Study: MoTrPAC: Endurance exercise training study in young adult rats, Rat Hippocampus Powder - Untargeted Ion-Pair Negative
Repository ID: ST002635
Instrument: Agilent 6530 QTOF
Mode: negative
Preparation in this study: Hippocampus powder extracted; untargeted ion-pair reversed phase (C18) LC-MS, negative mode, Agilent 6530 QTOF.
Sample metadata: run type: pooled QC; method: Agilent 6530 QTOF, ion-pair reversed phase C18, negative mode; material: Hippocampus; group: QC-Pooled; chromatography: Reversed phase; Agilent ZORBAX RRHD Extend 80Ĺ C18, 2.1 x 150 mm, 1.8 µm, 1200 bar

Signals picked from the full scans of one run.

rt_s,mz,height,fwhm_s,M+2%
143,283.164,8.1e3,9,-
143,430.223,6.8e3,7,-
143,549.216,6.2e3,8,-
144,243.062,5.3e4,11,2
144,374.157,4.5e4,9,4
144,380.177,1.3e4,9,-
144,436.243,7.6e3,7,-
144,561.171,6.1e3,9,-
145,116.929,2.6e4,17,-
145,396.139,1.6e4,11,-
147,487.131,3.9e4,11,6
148,359.003,7.3e3,13,58
152,980.017,6.3e4,7,5
152,1037.932,1.9e4,8,10
154,158.939,6.1e3,29,-
196,158.939,7.1e3,32,-
218,366.999,6.9e3,8,14
219,315.081,7.1e3,24,-
219,99.926,7.1e3,17,-
220,183.971,2.1e4,17,-
221,245.971,2.1e4,19,-
223,115.921,6.6e3,17,-
225,146.046,7.7e4,12,1
225,102.056,1.0e4,9,-
225,132.924,8.4e3,18,-
225,128.035,5.5e3,10,-
226,215.961,1.1e4,17,-
228,414.127,7.3e3,20,9
229,331.046,9.0e3,19,-
241,116.929,7.1e3,14,-
249,158.939,6.9e3,12,-
255,132.030,1.0e4,11,-
259,115.921,1.6e4,8,-
259,231.956,9.0e3,12,-
259,436.053,7.2e3,11,-
259,99.926,6.5e3,7,-
260,132.923,9.9e3,9,-
260,143.976,7.6e3,9,-
276,116.929,7.3e3,44,-
278,158.939,1.1e4,53,-
295,547.121,2.1e4,15,6
295,487.100,2.0e4,14,5
295,605.036,8.1e3,13,-
314,445.053,2.2e4,13,5
316,980.017,5.5e4,7,5
316,1037.930,6.6e3,5,-
316,1079.940,5.6e3,7,21
332,435.959,9.5e3,8,-
332,547.084,7.0e3,5,-
333,273.038,4.4e4,6,3
335,142.999,8.3e3,10,-
336,173.009,1.5e4,15,-
336,347.026,6.5e3,8,-
336,417.948,5.5e3,10,22
341,440.106,4.4e4,8,5
341,175.025,3.9e4,11,3
341,266.089,1.1e4,8,-
341,493.018,8.7e3,10,-
342,134.047,2.5e4,8,-
342,533.186,1.7e4,6,-
342,326.111,1.4e4,7,-
342,586.098,8.8e3,7,-
342,1087.325,6.4e3,7,25
342,587.104,6.1e3,7,11
345,380.030,7.2e3,10,-
352,191.020,9.5e3,8,-
353,617.204,2.5e4,4,-
353,308.099,2.2e4,6,-
353,500.126,1.4e4,4,7
353,102.976,7.5e3,5,-
354,554.150,2.2e4,4,-
354,245.043,1.2e4,6,-
355,298.024,5.7e3,5,-
356,406.076,1.3e4,4,-
356,582.068,8.9e3,5,-
357,78.960,1.2e4,6,-
357,639.766,9.6e3,4,-
357,560.141,8.1e3,6,-
357,541.789,5.8e3,4,-
358,194.947,6.4e4,5,-
358,96.970,3.3e4,6,-
358,292.924,3.0e4,6,-
358,176.936,2.1e4,6,-
358,390.900,1.9e4,6,-
358,488.877,1.3e4,4,-
358,586.855,6.5e3,5,-
360,526.824,8.1e3,10,-
361,624.800,7.6e3,10,-
362,744.759,7.5e3,9,-
363,136.892,5.6e3,17,-
367,955.972,1.3e4,21,-
370,134.895,1.6e4,18,-
373,639.011,7.2e3,13,-
376,519.052,3.3e4,10,6
376,801.064,8.7e3,11,12
376,259.022,7.6e3,11,-
392,1010.026,1.4e4,16,6
392,89.025,5.5e3,11,-
402,625.032,7.3e3,8,-
403,903.026,1.1e4,6,-
403,431.037,1.0e4,8,-
403,558.999,8.5e3,8,-
403,515.034,6.3e3,6,-
404,343.021,6.7e4,8,3
404,537.016,3.7e4,8,5
404,171.007,3.3e4,9,-
404,709.029,1.5e4,6,-
404,731.012,1.1e4,8,-
404,472.063,7.5e3,7,-
404,552.984,7.0e3,9,-
404,1091.004,6.4e3,6,-
404,746.978,6.1e3,7,-
404,918.992,5.7e3,6,20
404,925.006,5.6e3,7,-
405,365.003,1.8e4,9,-
405,462.978,9.5e3,8,-
407,389.096,6.7e3,4,-
410,1000.989,1.3e4,5,-
410,994.979,5.8e3,6,-
411,980.017,2.3e4,81,20
411,657.019,1.5e4,6,15
411,500.995,8.9e3,7,-
411,748.967,7.2e3,6,-
411,1062.014,6.4e3,6,30
412,306.028,7.2e5,6,6
412,613.063,3.4e5,6,14
412,635.041,2.5e5,6,14
412,651.006,3.0e4,6,-
412,958.038,3.0e4,7,26
412,964.053,2.6e4,7,24
412,272.046,1.4e4,6,-
412,733.002,1.3e4,9,21
412,668.973,1.1e4,6,63
412,976.007,9.6e3,6,65
412,997.986,5.6e3,9,73
413,942.074,8.3e3,6,25
413,425.967,6.9e3,6,-
414,473.026,1.4e4,5,13
414,165.992,8.7e3,5,-
414,475.999,7.2e3,6,-
419,536.097,1.8e4,4,-
419,426.036,5.6e3,5,-
423,110.986,5.6e3,10,-
428,229.012,5.7e3,16,-
429,774.094,6.3e4,7,7
429,796.075,1.5e4,8,9
429,969.184,7.0e3,9,19
430,892.119,1.4e4,8,14
431,662.102,5.0e5,8,6
431,662.603,1.5e4,9,-
431,834.114,1.0e4,8,13
431,932.631,7.2e3,6,-
432,540.054,2.9e5,8,5
432,993.656,7.3e4,6,-
432,760.076,5.6e4,10,12
432,762.027,9.2e3,10,-
432,638.023,6.3e3,10,-
432,1012.630,6.0e3,8,-
433,684.083,2.5e4,11,10
433,1004.646,1.6e4,8,-
433,562.035,1.1e4,11,-
434,744.104,3.2e4,11,10
434,644.038,9.0e3,11,8
434,782.059,8.4e3,11,11
434,720.048,6.3e3,11,-
434,698.078,5.5e3,10,-
436,725.096,1.0e4,11,13
436,747.081,5.8e3,8,-
437,985.153,3.2e4,6,11
437,922.131,1.2e4,7,14
438,1007.135,1.4e4,6,15
438,322.045,9.2e3,11,-
438,944.113,5.9e3,6,-
439,645.096,6.7e3,8,-
440,146.966,1.8e4,13,-
440,582.074,7.2e3,8,-
459,146.966,1.3e4,23,-
461,130.945,7.8e3,14,-
462,378.098,2.0e4,7,6
462,400.080,5.9e3,7,-
463,638.127,9.4e3,6,-
463,438.994,5.8e3,8,-
465,519.051,8.0e3,7,-
465,259.023,6.1e3,9,-
472,323.029,2.5e4,7,4
472,493.027,2.5e4,7,5
472,583.058,2.1e4,7,-
472,515.008,6.7e3,7,-
473,647.064,1.1e5,6,6
473,408.006,1.0e4,6,-
473,345.010,6.9e3,7,-
473,839.043,6.1e3,6,15
474,669.046,1.6e4,6,9
474,971.099,1.3e4,5,12
474,993.081,1.0e4,5,-
474,420.999,7.9e3,6,-
478,708.019,5.7e3,3,-
479,686.039,2.6e4,6,7
479,671.029,2.4e4,5,7
479,1049.071,5.6e3,6,-
